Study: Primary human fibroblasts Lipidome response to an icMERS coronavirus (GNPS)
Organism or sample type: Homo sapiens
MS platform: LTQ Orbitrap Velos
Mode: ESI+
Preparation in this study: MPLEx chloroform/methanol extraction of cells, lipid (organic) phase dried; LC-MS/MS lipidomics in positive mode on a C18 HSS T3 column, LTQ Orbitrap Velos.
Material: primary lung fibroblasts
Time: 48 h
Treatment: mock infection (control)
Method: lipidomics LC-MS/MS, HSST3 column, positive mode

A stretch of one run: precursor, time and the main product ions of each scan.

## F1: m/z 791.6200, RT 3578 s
184.0730 100
185.0766 33
186.0773 23

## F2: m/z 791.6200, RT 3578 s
184.0807 100
185.0654 35
186.0690 28
187.1220 4
262.3283 3
606.7736 6
610.7306 7
611.7506 23
629.7375 9
748.6345 4

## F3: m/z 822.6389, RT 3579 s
184.0400 58
681.6948 100
682.3999 3
762.6826 6
763.7174 23

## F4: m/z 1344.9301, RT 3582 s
761.2463 84
761.9155 48
763.7602 32
783.7310 27
789.7833 38
899.6509 35
941.0463 34
1053.9507 45
1312.8145 34
1327.1803 100

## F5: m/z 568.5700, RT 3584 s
284.3384 3
300.3507 3
550.0363 5
550.7025 100

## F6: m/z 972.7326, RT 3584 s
184.0728 100
227.2019 15
264.2679 85
282.2796 11
292.1207 7
311.2966 10
559.0682 7
605.5453 15
670.8528 8
748.4543 7

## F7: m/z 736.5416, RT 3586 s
184.0730 100
185.0766 26
186.0773 11
266.2839 5
294.3151 18

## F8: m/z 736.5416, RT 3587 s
184.0354 100
185.0335 22
186.0972 5
266.3171 4
551.6132 4
595.6848 4
612.7289 10
663.5161 53
718.7662 12
719.6361 7

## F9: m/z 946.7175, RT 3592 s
106.8861 6
184.0728 40
252.2707 10
264.2686 100
282.2788 20
284.3292 10
334.2021 6
495.2486 7
552.3200 10
604.5990 13

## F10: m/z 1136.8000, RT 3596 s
309.3793 46
620.4802 39
650.6942 80
828.7173 44
845.8292 40
1057.2360 41
1077.1598 41
1099.0024 44
1118.5853 100
1119.2822 86

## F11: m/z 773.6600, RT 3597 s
184.0994 62
631.8575 10
632.7025 100
633.3425 3
755.8215 10

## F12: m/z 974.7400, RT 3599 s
630.7467 6
631.7429 13
632.7284 22
649.7468 3
650.7557 9
956.8915 100

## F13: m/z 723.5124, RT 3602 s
184.0680 23
186.1107 6
598.7622 6
599.7166 13
663.5887 47
664.6050 100
667.7126 11
704.8607 9
705.7687 22
706.6631 21

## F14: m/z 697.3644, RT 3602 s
305.3081 18
323.3687 100
340.0768 29
566.7361 14
641.6531 6
678.6495 10
679.7894 35
680.4573 74

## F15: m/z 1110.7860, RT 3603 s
339.2793 23
498.7256 19
599.8037 21
606.7511 20
624.8619 34
949.2762 26
993.2087 20
1039.5012 22
1067.1110 21
1093.0355 100

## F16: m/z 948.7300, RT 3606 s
604.7247 6
605.7614 13
606.7363 20
623.6958 3
624.7233 11
930.8438 100
931.9729 3

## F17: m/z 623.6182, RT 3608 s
511.4924 4
565.6766 100
566.6469 4
567.4771 32
604.7770 8
605.6940 40
606.6593 18

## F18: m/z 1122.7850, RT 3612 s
309.3317 90
339.3863 42
736.8206 38
868.8951 35
881.9117 36
931.9271 49
948.8134 45
1087.0054 47
1105.0452 100
1106.0334 49

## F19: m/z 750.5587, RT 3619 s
184.1637 14
361.3912 13
364.3421 100
387.3857 39
390.3507 61
392.3857 43
609.6648 25
626.7706 12
663.5634 19
732.7164 53

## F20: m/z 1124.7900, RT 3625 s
397.2845 24
490.4245 19
498.3911 43
693.5849 15
896.9353 17
912.6841 24
1037.1771 16
1065.2365 36
1107.1702 100
1108.2130 15

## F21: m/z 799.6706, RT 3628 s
184.0195 100
658.6873 33
740.6630 4
781.7368 24

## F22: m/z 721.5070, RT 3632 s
184.0070 100
185.0748 5
580.6097 13
702.8339 8
703.8075 10
704.7910 6

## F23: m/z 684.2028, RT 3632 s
149.0449 29
221.0842 34
225.0429 31
239.0948 22
285.0097 21
299.0618 18
341.0179 53
355.0701 62
359.0285 100
429.0889 39

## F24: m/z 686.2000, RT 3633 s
149.0448 62
221.0841 47
225.0428 48
341.0175 45
343.0157 44
355.0698 41
357.0674 47
359.0285 87
360.0288 53
361.0258 100

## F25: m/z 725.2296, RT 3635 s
361.3331 24
364.3301 100
365.3482 19
627.6716 12
665.6489 14
666.6514 16
669.6627 18
681.6283 15
706.6752 30
707.7550 30

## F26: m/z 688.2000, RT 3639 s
149.0448 38
223.0801 26
343.0156 47
357.0672 56
359.0324 33
360.0287 31
361.0256 100
362.0258 41
363.0232 38
431.0862 30

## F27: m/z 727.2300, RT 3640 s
364.3471 21
595.8630 19
596.8289 42
609.8855 26
669.7236 16
670.7161 22
683.6801 100
684.6548 49
708.8702 30
709.7913 64

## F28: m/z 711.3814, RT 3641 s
319.3445 23
337.3483 100
340.0190 27
580.7465 10
594.7701 6
612.6475 5
655.6312 8
665.4128 10
692.8444 14
694.2390 98

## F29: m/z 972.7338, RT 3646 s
106.8862 5
138.0760 5
163.8898 5
184.0733 36
262.2531 31
372.4201 5
389.0853 5
498.7815 6
785.1396 7
972.7194 100

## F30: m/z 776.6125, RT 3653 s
184.0443 83
184.9329 7
385.3435 23
390.3435 3
392.3758 69
591.6619 23
652.7257 100
733.6284 4
758.0410 3
758.7572 17
